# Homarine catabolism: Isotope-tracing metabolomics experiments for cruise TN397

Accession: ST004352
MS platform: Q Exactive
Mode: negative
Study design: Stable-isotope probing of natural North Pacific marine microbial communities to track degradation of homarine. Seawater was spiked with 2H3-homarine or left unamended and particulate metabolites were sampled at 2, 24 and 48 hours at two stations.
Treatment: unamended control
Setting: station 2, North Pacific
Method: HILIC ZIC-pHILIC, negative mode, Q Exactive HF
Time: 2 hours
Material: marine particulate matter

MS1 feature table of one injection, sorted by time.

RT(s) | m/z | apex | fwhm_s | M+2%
218 | 112.0506 | 1.6e5 | 5 | -
218 | 140.0456 | 1.5e5 | 14 | -
218 | 108.0386 | 1.5e5 | 12 | -
218 | 230.1047 | 8.3e4 | 22 | -
218 | 117.0195 | 7.6e4 | 10 | -
218 | 128.0344 | 7.3e4 | 46 | -
218 | 93.0192 | 7.0e4 | 8 | -
218 | 122.0543 | 6.8e4 | 22 | -
218 | 164.0570 | 6.3e4 | 23 | -
218 | 191.0571 | 6.3e4 | 5 | -
218 | 182.0469 | 5.6e4 | 8 | -
218 | 178.0728 | 5.6e4 | 9 | -
218 | 189.0890 | 4.9e4 | 6 | -
219 | 116.9334 | 5.6e4 | 13 | -
220 | 139.9372 | 6.2e4 | 42 | -
220 | 132.0387 | 4.6e4 | 7 | -
221 | 103.0390 | 2.7e5 | 25 | -
221 | 155.0012 | 1.1e5 | 19 | -
221 | 239.1400 | 7.5e4 | 34 | -
221 | 164.0653 | 5.8e4 | 7 | -
222 | 129.0548 | 1.0e5 | 31 | -
222 | 148.0701 | 5.7e4 | 11 | -
223 | 176.0571 | 6.9e4 | 22 | -
223 | 66.0166 | 4.6e4 | 9 | -
224 | 193.0728 | 7.1e4 | 17 | -
224 | 126.0663 | 5.3e4 | 17 | -
226 | 91.0210 | 2.9e5 | 184 | -
226 | 131.0435 | 6.8e4 | 35 | -
226 | 111.0077 | 6.1e4 | 36 | -
226 | 168.0594 | 5.6e4 | 12 | -
226 | 96.0193 | 5.5e4 | 26 | -
227 | 248.7663 | 6.4e4 | 28 | -
227 | 220.0837 | 5.7e4 | 22 | -
228 | 98.9657 | 3.6e5 | 86 | -
228 | 134.0462 | 1.1e5 | 15 | -
228 | 126.0300 | 7.7e4 | 34 | -
228 | 99.0553 | 6.6e4 | 24 | -
228 | 68.0243 | 6.1e4 | 20 | -
228 | 187.1083 | 5.9e4 | 30 | -
228 | 211.9121 | 5.2e4 | 8 | -
229 | 76.9869 | 3.3e5 | 12 | -
229 | 119.0354 | 1.0e5 | 34 | -
229 | 174.0667 | 9.1e4 | 11 | -
229 | 164.0459 | 8.7e4 | 26 | -
229 | 199.0620 | 5.4e4 | 16 | -
229 | 124.0587 | 5.0e4 | 18 | -
230 | 115.0390 | 3.9e5 | 26 | -
230 | 176.0824 | 8.8e4 | 74 | -
230 | 101.0233 | 7.5e4 | 49 | -
230 | 151.0505 | 6.6e4 | 38 | -
230 | 180.0773 | 5.4e4 | 10 | -
231 | 61.0028 | 1.8e5 | 6 | -
231 | 170.0466 | 5.3e4 | 10 | -
232 | 96.9763 | 2.3e5 | 44 | -
232 | 113.0234 | 6.1e4 | 21 | -
233 | 142.0402 | 1.2e5 | 27 | -
233 | 243.0999 | 6.8e4 | 37 | -
234 | 158.0465 | 1.3e5 | 9 | -
234 | 147.0303 | 9.4e4 | 15 | -
234 | 169.0513 | 8.0e4 | 27 | -
234 | 178.0616 | 7.0e4 | 11 | -
234 | 164.0652 | 5.5e4 | 14 | -
234 | 137.0540 | 4.9e4 | 5 | -
234 | 108.0444 | 4.7e4 | 25 | -
235 | 189.0778 | 2.5e5 | 14 | -
235 | 161.0825 | 2.2e5 | 26 | -
235 | 119.0605 | 1.9e5 | 27 | -
235 | 165.0775 | 1.7e5 | 14 | -
235 | 148.0621 | 1.6e5 | 14 | -
235 | 213.0892 | 1.4e5 | 33 | -
235 | 185.0827 | 1.4e5 | 22 | -
235 | 200.0938 | 1.3e5 | 27 | -
235 | 152.0458 | 1.3e5 | 27 | -
235 | 156.0559 | 1.2e5 | 37 | -
235 | 122.0713 | 1.2e5 | 16 | -
235 | 117.0197 | 1.1e5 | 18 | -
235 | 203.0934 | 1.1e5 | 10 | -
235 | 120.0194 | 1.0e5 | 11 | -
235 | 199.0735 | 9.8e4 | 18 | -
235 | 210.0783 | 9.6e4 | 21 | -
235 | 166.0617 | 9.3e4 | 10 | -
235 | 143.0355 | 8.4e4 | 19 | -
235 | 150.0301 | 8.3e4 | 26 | -
235 | 107.0604 | 6.7e4 | 16 | -
235 | 176.0460 | 6.0e4 | 6 | -
235 | 191.0569 | 5.8e4 | 15 | -
235 | 229.0845 | 5.6e4 | 23 | -
236 | 162.0666 | 3.5e5 | 38 | -
236 | 207.0659 | 2.7e5 | 6 | -
236 | 61.0270 | 1.3e5 | 34 | -
236 | 211.0974 | 9.6e4 | 4 | -
236 | 239.1062 | 8.7e4 | 55 | -
236 | 108.0323 | 8.0e4 | 10 | -
236 | 152.0379 | 7.6e4 | 6 | -
236 | 199.1701 | 6.3e4 | 42 | -
236 | 227.1049 | 6.1e4 | 12 | -
236 | 141.0661 | 5.7e4 | 5 | -
236 | 228.0697 | 4.9e4 | 11 | -
237 | 172.9574 | 5.5e4 | 9 | -
237 | 249.9703 | 2.2e5 | 185 | -
